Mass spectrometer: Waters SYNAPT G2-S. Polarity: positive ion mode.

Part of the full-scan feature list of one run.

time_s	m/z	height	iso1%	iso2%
1266	446.266	3.7e2	-	-
1267	158.012	3.5e2	-	-
1268	111.092	3.9e2	-	-
1268	291.135	3.0e2	-	-
1268	170.129	5.4e2	-	-
1272	111.092	4.9e2	-	-
1275	111.092	4.2e2	-	-
1277	491.277	6.2e2	-	-
1278	345.283	4.8e2	-	-
1278	291.136	3.1e2	-	-
1281	291.137	3.4e2	-	-
1281	447.251	7.4e2	-	-
1281	111.092	3.4e2	-	-
1283	446.268	3.6e2	-	-
1284	140.003	3.8e2	-	-
1289	170.128	3.0e2	-	-
1296	447.248	3.2e2	-	-
1296	171.149	3.0e2	-	-
1297	291.136	3.1e2	-	-
1297	448.257	3.2e2	-	-
1299	167.154	3.6e2	-	-
1302	491.275	4.4e2	30	-
1302	111.093	3.9e2	-	-
1302	447.251	5.3e2	-	-
1302	170.128	3.4e2	-	-
1303	446.267	3.0e2	-	-
1304	344.279	1.3e3	29	-
1304	111.091	3.7e2	14	-
1305	158.012	4.7e2	-	-
1307	291.137	3.1e2	-	-
1308	140.003	4.7e2	-	-
1308	345.283	3.5e2	-	-
1310	140.001	5.9e2	-	-
1313	111.092	4.2e2	-	-
1314	140.002	6.3e2	-	-
1314	170.129	3.6e2	-	-
1316	158.997	7.2e2	-	-
1317	291.136	4.4e2	-	-
1318	446.265	3.6e2	-	-
1320	447.251	5.4e2	-	-
1321	491.279	5.4e2	-	-
1325	446.268	3.6e2	-	-
1325	111.092	3.9e2	-	-
1326	167.154	3.4e2	-	-
1328	170.129	3.5e2	-	-
1328	491.278	4.6e2	-	-
1328	345.281	3.5e2	-	-
1330	140.002	5.6e2	-	-
1331	491.274	3.8e2	-	-
1331	291.138	3.5e2	-	-
1332	111.092	3.4e2	-	-
1336	447.253	5.0e2	-	-
1350	167.154	3.4e2	-	-
1353	291.137	3.6e2	-	-
1353	491.277	5.7e2	-	-
1353	170.128	3.2e2	-	-
1354	171.150	3.1e2	-	-
1355	446.268	4.5e2	-	-
1357	167.154	3.7e2	-	-
1359	158.012	5.1e2	-	-
1360	158.996	7.3e2	-	-
1360	111.092	3.3e2	-	-
1360	344.279	8.3e2	-	-
1363	279.091	3.2e2	-	-
1363	446.267	4.1e2	-	-
1363	291.137	4.5e2	-	-
1364	447.252	6.5e2	-	-
1364	139.123	3.2e2	-	-
1365	170.129	3.8e2	-	-
1367	291.138	3.6e2	-	-
1367	171.149	3.3e2	-	-
1368	140.002	6.2e2	-	-
1369	491.278	5.0e2	-	-
1370	291.136	3.3e2	-	-
1370	111.091	3.5e2	-	-
1371	446.269	3.4e2	-	-
1373	167.154	3.4e2	-	-
1377	170.129	3.7e2	-	-
1378	446.267	3.9e2	-	-
1380	344.279	6.4e2	-	-
1383	344.279	6.5e2	-	-
1383	291.136	3.5e2	-	-
1384	111.092	5.2e2	-	-
1385	158.996	7.1e2	-	-
1385	170.129	4.2e2	-	-
1387	167.154	3.6e2	-	-
1389	447.257	3.0e2	-	-
1393	446.267	3.8e2	-	-
1395	158.012	3.9e2	-	-
1398	491.277	5.1e2	-	-
1399	447.251	6.7e2	-	-
1402	170.129	3.7e2	-	-
1404	158.013	4.3e2	-	-
1404	167.154	3.9e2	-	-
1406	446.270	3.2e2	-	-
1408	325.212	3.3e2	-	-
1411	491.278	3.8e2	44	-
1411	170.130	3.2e2	-	-
1415	291.136	3.0e2	-	-
1418	167.154	3.4e2	21	-
1419	446.267	3.8e2	-	-
1421	491.277	4.6e2	-	-
1421	158.012	4.0e2	-	-
1422	111.091	4.2e2	-	-
1422	447.252	6.1e2	-	-
1423	344.279	5.6e2	-	-
1425	111.092	4.1e2	-	-
1426	158.996	7.7e2	-	-
1428	167.154	3.5e2	-	-
1430	140.002	5.3e2	-	-
1430	491.275	4.8e2	-	-
1430	331.213	3.0e2	-	-
1433	446.267	3.5e2	-	-
1436	291.137	3.5e2	-	-
1436	111.092	3.5e2	-	-
1438	158.012	5.1e2	-	-
1438	446.267	3.7e2	-	-
1440	291.137	3.0e2	-	-
1442	171.149	3.0e2	-	-
1446	331.213	3.1e2	-	-
1446	491.273	3.2e2	-	-
1447	447.255	3.3e2	-	-
1448	171.113	3.0e2	-	-
1449	344.278	4.3e2	24	-
1449	167.154	3.0e2	-	-
1450	447.251	8.2e2	-	-
1450	446.263	3.2e2	-	-
1450	139.123	3.0e2	-	-
1455	167.154	3.3e2	-	-
1456	140.002	6.6e2	-	-
1456	240.232	3.1e2	-	-
1458	446.266	4.3e2	-	-
1460	158.996	7.7e2	-	-
1460	491.277	5.1e2	-	-
1460	344.279	4.4e2	-	-
1460	279.091	3.0e2	-	-
1464	158.012	3.6e2	-	-
1465	491.281	3.4e2	-	-
1466	167.154	3.3e2	-	-
1467	491.277	4.0e2	-	-
1471	170.128	4.3e2	-	-
1471	344.279	3.9e2	-	-
1471	446.268	3.1e2	-	-
1473	344.279	4.1e2	26	-
1474	111.092	3.9e2	-	-
1474	291.137	4.2e2	-	-
1475	170.128	4.2e2	-	-
1475	98.975	1.5e3	-	-
1478	171.149	3.4e2	-	-
1479	158.012	4.6e2	-	-
1483	111.093	3.2e2	-	-
1484	158.012	3.7e2	-	-
1485	170.129	3.5e2	-	-
1489	140.003	3.8e2	-	-
1489	291.137	4.4e2	-	-
1490	491.277	5.5e2	35	-
1490	167.154	3.4e2	-	-
1491	447.251	4.9e2	-	-
1491	344.279	3.5e2	-	-
1492	111.092	3.3e2	-	-
